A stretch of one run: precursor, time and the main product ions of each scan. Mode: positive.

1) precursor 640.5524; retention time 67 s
196.0922 100
427.1902 42
214.1286 38
527.2169 30
612.2913 18
197.0556 11
428.2173 10
327.0562 9
613.3549 8
528.1959 8
580.0668 7
609.2668 7
573.3346 6
621.9327 6

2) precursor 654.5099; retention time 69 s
210.1334 100
445.2051 38
196.0715 19
214.0533 19
441.1731 18
228.0845 14
211.0791 13
328.1607 12
427.1651 9
635.0358 8
541.1874 8
637.9619 8
446.2419 8
635.8751 7

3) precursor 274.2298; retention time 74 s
241.9936 100
243.0493 10
256.0253 10
144.0529 3

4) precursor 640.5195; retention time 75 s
196.1062 100
214.1057 65
527.2111 28
197.1487 26
427.1808 26
528.1506 20
314.2076 17
612.3322 16
613.3103 12
612.0146 12
186.0995 11
243.9687 11
428.2045 11
499.2680 10

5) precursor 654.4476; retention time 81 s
210.1437 100
445.2458 40
196.1079 27
444.9197 20
228.0525 17
620.1498 14
626.4343 14
211.0218 12
593.3976 12
214.0768 12
527.1830 12
562.8348 11
441.2079 11
541.1200 11

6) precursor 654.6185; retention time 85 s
210.0903 100
445.2010 48
196.0797 43
635.8495 17
579.3252 14
628.1168 14
587.7407 12
609.7520 12
213.9914 12
447.2563 12
211.1208 11
567.2094 11
632.9603 10
614.9911 10

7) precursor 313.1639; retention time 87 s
296.3067 100
295.1164 41
257.1461 36
266.0843 24
109.1173 24
227.1034 17
219.1781 16
255.0842 16
237.2767 15
157.2049 13
260.1468 12
267.1368 12
241.1158 11
253.1887 11

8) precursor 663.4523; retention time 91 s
607.2476 100
551.2577 82
552.2656 55
495.2505 36
496.1809 28
608.3704 27
644.5289 18
336.0152 16
550.1856 15
549.1406 13
578.7620 11
607.7451 11
616.7405 9
333.0027 9

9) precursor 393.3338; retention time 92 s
268.0883 100
267.1312 47
269.1340 35
268.2926 28
376.2517 27
133.1687 21
375.3428 20
375.9533 19
372.4240 17
251.1463 15
377.0753 14
309.0922 13
290.9935 13
364.7749 13

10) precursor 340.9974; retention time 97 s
321.2173 100
190.8657 53
322.2736 51
135.1017 48
265.2602 46
281.0938 43
109.0749 43
133.0258 37
183.0790 36
217.1976 30
311.1617 28
277.0627 28
309.0843 27
297.1414 26

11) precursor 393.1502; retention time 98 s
268.1545 100
149.0369 88
267.1019 53
269.1219 51
251.1540 41
335.0200 24
372.9219 24
377.2082 24
112.8472 22
376.1697 21
278.8992 20
373.6708 19
275.1783 18
303.1572 17

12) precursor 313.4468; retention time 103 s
296.2541 100
297.2596 20
297.0570 16
231.0254 15
237.0845 13
294.7628 12
157.0705 11
243.3033 10
109.1429 10
172.1268 10
123.0349 10
275.8909 9
225.0023 9
186.0215 9

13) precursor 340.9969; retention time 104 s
265.0184 100
321.9544 74
324.0337 68
228.8970 58
323.0886 45
225.1467 44
267.1154 43
296.3498 41
199.1780 38
295.2704 35
279.1946 34
323.3710 34
292.8829 34
267.8967 33

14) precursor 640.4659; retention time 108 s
196.0405 100
214.0994 80
527.1797 53
427.2836 33
197.1140 27
612.1785 26
585.9281 24
582.1960 24
623.9506 20
627.0541 18
310.0762 18
549.1484 17
622.1805 16
186.0455 16

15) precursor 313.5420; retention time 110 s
296.2867 100
297.0708 38
197.0858 28
277.1169 23
257.1436 18
204.7752 16
255.7796 14
258.9956 13
239.1985 12
309.8034 12
281.7406 11
174.9908 11
258.2867 11
177.0529 11

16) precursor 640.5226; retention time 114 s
196.0471 100
612.3449 78
214.0679 66
527.2671 57
528.3365 45
210.1713 29
445.1296 26
526.3357 25
525.8978 22
427.1190 21
622.8835 18
342.9280 18
624.2982 18
492.9906 17

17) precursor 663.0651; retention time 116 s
607.3022 100
551.2554 95
495.1490 26
549.1895 26
552.3672 19
608.3589 18
496.1176 18
336.1045 18
566.5220 13
551.4005 13
618.1528 13
644.6739 11
622.0179 10
641.2812 9

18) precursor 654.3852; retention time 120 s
210.1361 100
196.1580 84
445.2659 39
531.8669 28
341.1166 22
541.3049 22
629.9427 22
635.9830 20
637.0956 18
521.9094 17
214.1881 16
553.7418 16
374.9392 16
228.9905 16

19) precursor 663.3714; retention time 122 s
607.3638 100
551.3002 63
552.2620 40
496.2427 38
608.2785 29
549.2957 24
495.2180 16
336.1353 11
450.1481 10
643.8294 10
550.2745 9
536.7108 9
410.2054 8
332.2812 7

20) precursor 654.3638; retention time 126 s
210.1613 100
445.2367 42
214.0976 40
196.1472 39
530.0532 26
399.0892 25
431.7413 21
623.8033 20
524.7720 18
634.7188 17
432.0377 16
350.8972 16
650.2092 14
527.2161 13

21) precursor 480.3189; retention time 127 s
462.1790 100
444.1309 55
334.0551 43
463.2759 42
478.3991 36
463.9917 26
445.1340 25
416.2374 23
426.2022 23
452.6645 23
224.9593 21
443.0741 20
332.2403 19
241.0155 19

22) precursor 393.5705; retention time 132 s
268.0865 100
335.1429 52
267.1432 49
375.2860 43
269.2009 26
377.1879 24
336.2036 24
370.7643 23
377.7547 23
251.1790 20
249.1185 18
359.0846 16
268.2699 16
133.1010 16

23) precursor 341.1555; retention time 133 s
269.1301 100
312.0842 98
323.9825 89
265.0144 72
229.0130 66
163.0738 64
177.1798 63
322.1178 62
213.0166 56
109.1081 56
202.8356 46
123.0656 43
256.1468 43
298.8289 42

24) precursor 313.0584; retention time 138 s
296.3513 100
295.1760 67
293.1180 51
223.1779 45
164.9080 41
225.1872 39
237.1780 34
283.9918 33
109.1276 28
238.0840 28
285.0843 27
267.1328 25
289.1795 23
266.2718 23

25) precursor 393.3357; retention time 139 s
268.1066 100
269.0720 58
376.2477 22
283.2202 21
347.9882 18
335.1808 18
251.1680 17
374.9760 16
298.3344 15
377.1304 15
375.2025 15
267.1479 15
309.1248 15
355.7106 15

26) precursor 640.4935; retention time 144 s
196.0829 100
214.1859 44
527.2240 27
427.2231 23
310.0881 18
197.0624 16
612.2565 15
613.7620 14
611.7344 12
604.9678 12
469.1469 12
622.1157 12
631.4913 11
621.5415 10

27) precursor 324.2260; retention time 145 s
114.0958 100
306.0765 59
289.0591 58
307.0897 57
193.0335 32
156.1484 26
115.0694 21
308.0587 20
281.9554 16
306.3659 16
296.0849 13
236.9914 12
200.8968 9
248.9338 9

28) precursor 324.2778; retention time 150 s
114.0774 100
305.9957 50
307.1277 37
156.1205 24
199.1113 21
287.9598 20
157.1008 18
193.9908 17
291.0852 16
296.2097 14
306.1313 13
227.0984 13
289.0088 13
313.0843 12

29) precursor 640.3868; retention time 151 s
196.1126 100
527.1630 60
214.1002 50
427.1831 29
612.3137 23
609.2728 21
571.6782 20
309.2719 17
617.2405 17
598.3051 15
569.7722 15
594.6278 14
622.8987 13
591.3042 13

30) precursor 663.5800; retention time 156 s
607.3079 100
551.2162 49
552.2803 25
495.2078 15
549.2966 14
496.2416 14
336.1006 14
632.1098 11
550.2578 10
608.3008 8
218.1346 8
517.3347 7
609.8320 7
618.5245 7

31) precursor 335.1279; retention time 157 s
235.9919 100
316.8812 91
223.9596 82
313.9045 80
316.0888 77
331.0433 73
278.0354 68
268.0853 62
274.8658 59
164.0796 58
320.1248 58
319.0352 58
312.3027 58
293.7466 58

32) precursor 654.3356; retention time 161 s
210.1320 100
214.1272 72
626.3580 61
557.6799 51
441.1703 46
228.1539 45
538.4592 41
456.1421 34
637.3302 33
547.8344 33
196.1131 29
541.1222 29
617.0090 29
512.4003 28

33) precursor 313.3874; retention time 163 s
296.2255 100
295.0495 38
296.9881 32
245.1662 27
265.9755 26
147.0843 17
278.9600 17
111.0690 17
210.9926 15
294.2865 14
258.2093 14
285.9250 14
268.7439 14
243.2405 13

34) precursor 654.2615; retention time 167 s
445.2064 100
210.1861 86
228.0530 46
590.9594 42
441.2087 41
595.6156 40
636.8626 35
494.3348 34
618.7735 34
356.9904 33
459.7418 31
648.6158 30
528.3145 30
428.2103 30

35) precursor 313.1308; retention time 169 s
296.3102 100
269.0726 81
295.2021 65
183.1412 60
297.1184 60
267.2197 52
237.2233 45
253.1141 43
142.9906 37
109.1137 37
293.9318 35
272.0843 35
294.2363 34
227.2348 34

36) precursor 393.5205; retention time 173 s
268.1813 100
376.1725 64
377.2479 61
375.2226 48
267.0538 39
269.1069 35
333.8753 30
199.1220 29
335.0884 29
279.0473 23
253.1518 22
293.2211 22
169.0174 21
117.0218 21

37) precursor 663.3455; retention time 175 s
551.3069 100
607.2834 69
608.2875 43
496.2455 26
549.2100 26
334.1123 21
495.2049 20
530.8969 15
616.6785 15
661.8170 14
612.9264 14
552.2005 13
591.3674 12
336.1553 12

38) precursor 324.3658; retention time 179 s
306.0856 100
114.0706 80
289.0183 34
156.0576 33
307.0747 27
297.1162 23
139.0214 20
294.9003 19
209.0858 18
308.9679 18
215.1774 18
193.0731 18
115.0974 16
305.0454 15

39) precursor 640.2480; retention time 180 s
196.1046 100
495.0515 27
527.2518 21
593.0879 21
214.0512 18
612.3895 16
621.6027 13
608.5220 11
621.8532 11
428.0139 11
427.2260 10
540.2727 10
413.2093 9
334.1113 9

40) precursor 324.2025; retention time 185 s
114.0844 100
306.0926 53
288.9875 47
307.0774 28
282.0381 20
192.9607 17
156.0812 16
301.7942 9
306.1651 9
305.1284 7
111.0032 5
233.1469 5
283.1372 5
308.0827 5

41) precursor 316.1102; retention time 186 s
296.2625 100
102.1192 89
297.1276 66
123.0360 43
299.1002 38
184.1050 31
294.0528 29
103.1009 27
216.9288 27
297.9516 26
311.8657 26
244.0218 25
257.1469 24
299.9280 24

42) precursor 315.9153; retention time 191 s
296.2624 100
102.1098 51
298.7005 36
312.2118 28
293.8527 25
299.2491 24
311.9701 20
312.7404 20
297.9035 17
255.0219 17
314.1086 14
212.0577 14
313.8037 14
135.9594 14

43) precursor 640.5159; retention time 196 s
196.0431 100
214.1384 81
196.2192 58
580.9009 58
593.7993 58
594.8208 54
527.2188 54
584.4679 52
612.3351 50
498.9288 34
310.0970 33
575.9518 32
623.6865 32
528.2503 31

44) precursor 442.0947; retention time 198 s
425.1358 100
424.0422 84
336.9824 62
422.2224 38
405.0500 37
399.9285 35
413.4037 35
424.6808 32
338.0463 31
418.7638 31
305.9595 31
406.9253 30
422.6913 29
420.1881 28

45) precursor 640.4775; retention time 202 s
196.1537 100
527.2515 41
578.5148 25
214.0988 22
427.1829 21
575.8837 19
608.4862 19
558.0848 18
612.3747 15
581.9773 14
572.5255 14
528.2399 12
215.0455 12
478.2415 11

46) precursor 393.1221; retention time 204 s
268.1425 100
148.9634 49
251.0913 45
249.1966 27
376.0983 26
269.1239 24
375.2343 23
309.1889 22
267.1586 21
373.1755 21
374.2491 16
279.0865 16
278.8649 16
335.1031 15

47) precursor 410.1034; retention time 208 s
344.0450 100
392.1007 86
356.1196 61
374.1112 61
312.0706 48
260.9938 39
393.1175 31
375.1207 21
241.9770 21
357.1479 20
345.0755 16
243.1149 15
276.0712 13
391.0764 12

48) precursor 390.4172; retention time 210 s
372.1353 100
222.1041 24
178.1544 19
196.1331 17
373.1241 16
148.9925 15
142.0163 10
274.0607 8
275.0365 8
355.0762 7
376.9644 6
290.9316 6
276.0280 5
154.0877 5

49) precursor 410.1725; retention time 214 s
392.1091 100
344.0693 94
356.1006 78
374.1100 62
261.0455 47
312.0709 41
242.1138 31
393.1127 22
375.0919 21
357.1171 19
345.0886 19
362.1146 14
224.1204 12
294.0834 11

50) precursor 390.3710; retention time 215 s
372.0338 100
388.7450 26
374.0843 25
196.0040 21
149.0299 18
369.1876 18
388.4446 17
178.1306 17
279.1042 16
222.0492 15
387.9021 15
376.0219 13
344.0694 13
387.3463 13

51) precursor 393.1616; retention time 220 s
300.0676 100
216.0626 41
375.0725 34
361.0622 26
207.0003 16
301.1357 14
376.0281 11
343.0565 11
333.1325 10
268.1168 8
374.1284 6
344.0610 5
376.2688 4
342.1116 4

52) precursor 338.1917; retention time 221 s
303.0004 100
321.0244 73
304.0313 28
322.0110 20
320.0258 15
321.1558 11
254.0805 9
265.1577 9
285.0428 8
319.2350 7
318.9527 7
246.9346 6
238.0111 6
277.1097 5

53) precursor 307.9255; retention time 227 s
193.0021 100
231.0867 87
290.0602 62
266.0759 61
263.1066 41
249.0701 36
291.0519 35
273.0526 20
210.0351 15
140.1308 11
116.1460 10
289.0531 8
165.0559 7
287.0505 7

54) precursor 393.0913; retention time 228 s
268.1646 100
376.0826 60
374.1440 57
375.0467 51
149.0177 48
267.0799 42
300.0654 39
358.0775 38
330.0982 35
232.9483 30
278.9980 30
164.2088 23
348.0894 23
217.0195 20

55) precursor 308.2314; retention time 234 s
192.9955 100
231.0718 63
266.0593 57
290.0673 49
263.0443 41
249.0811 35
273.1114 28
291.0187 27
140.0740 19
289.0395 18
194.0368 13
232.0263 11
116.1263 9
210.0704 8

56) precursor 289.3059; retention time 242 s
271.0050 100
243.0302 49
247.0071 45
205.0298 35
232.9792 22
228.9893 17
201.0697 9
215.0744 8
217.0315 8
248.0030 7
272.1032 7
252.9866 7
261.0970 6
225.0419 6

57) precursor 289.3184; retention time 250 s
271.0060 100
243.0705 59
247.0155 43
205.0055 27
232.9514 18
272.0444 17
228.9839 16
248.0138 11
261.0740 7
225.0297 7
231.1142 7
217.0466 6
215.0506 6
253.0488 5

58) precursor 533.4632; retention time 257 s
489.2188 100
445.1908 91
177.1013 56
283.1740 35
239.0419 34
295.1118 33
339.1727 29
513.9877 27
427.2339 22
514.9283 21
309.0760 20
487.9791 19
383.1896 18
221.0868 16

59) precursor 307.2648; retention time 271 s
289.0555 100
290.0592 16
247.0114 11
271.0505 11
111.1093 9
139.1046 8
157.1024 6
205.0465 3
243.0769 3
233.0435 2

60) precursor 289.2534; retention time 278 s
204.9965 100
271.0123 54
232.9803 45
243.0712 20
246.9897 19
229.0126 14
205.9808 8
231.0107 8
272.0350 6
261.0586 6
201.0637 4
253.0854 4
188.9931 3
233.9924 3

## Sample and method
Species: Fungi
Instrument: amaZon X
Preparation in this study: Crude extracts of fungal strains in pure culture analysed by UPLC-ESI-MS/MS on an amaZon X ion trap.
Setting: root endosphere isolate
Method: UPLC-ESI-MS/MS, amaZon X
Material: crude extract of pure fungal culture
Study: Metabolomics-based chemotaxonomy of root endophytic fungi - UPLC-ESI-MS/MS dataset
